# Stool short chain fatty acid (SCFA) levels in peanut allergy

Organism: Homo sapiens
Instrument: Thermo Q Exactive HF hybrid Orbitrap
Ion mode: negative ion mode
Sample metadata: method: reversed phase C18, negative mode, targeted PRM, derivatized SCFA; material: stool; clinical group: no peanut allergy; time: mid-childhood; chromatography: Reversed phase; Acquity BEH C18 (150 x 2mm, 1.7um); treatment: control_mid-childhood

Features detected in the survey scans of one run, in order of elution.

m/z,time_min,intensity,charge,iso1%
254.905,10.66,7.1e3,-,-
187.133,10.66,6.7e3,-,-
382.135,10.66,2.6e4,-,-
377.158,10.66,2.2e4,-,-
445.145,10.66,6.8e3,-,-
347.099,10.66,6.6e3,-,-
331.155,10.66,6.5e3,-,-
265.181,10.67,2.9e4,1,19
297.064,10.67,1.4e4,-,-
253.955,10.67,9.1e3,-,-
345.147,10.67,7.9e3,-,-
213.149,10.67,7.6e3,-,-
200.997,10.67,7.3e3,-,-
250.144,10.67,1.1e4,-,-
414.149,10.68,2.2e4,1,39
313.128,10.68,6.5e3,-,-
196.943,10.68,6.4e3,-,-
285.207,10.69,8.4e3,-,-
279.085,10.69,6.9e3,-,-
225.149,10.69,1.5e4,-,-
425.125,10.69,7.5e3,-,-
297.061,10.70,1.5e4,-,-
239.128,10.70,7.2e3,-,-
321.153,10.70,7.2e3,-,-
417.112,10.70,6.2e3,-,-
210.064,10.70,6.6e3,-,-
185.081,10.71,7.0e3,-,-
184.895,10.71,6.5e3,-,-
392.869,10.71,6.1e3,-,-
218.056,10.71,1.2e4,-,-
357.155,10.72,1.8e4,-,-
271.191,10.72,7.0e3,-,-
159.101,10.72,6.4e3,-,-
297.244,10.72,1.6e4,-,-
335.147,10.72,1.2e4,-,-
410.170,10.72,1.2e4,-,-
336.855,10.72,8.1e3,-,-
255.151,10.73,1.8e4,-,-
174.996,10.73,1.5e4,-,-
459.884,10.73,6.9e3,-,-
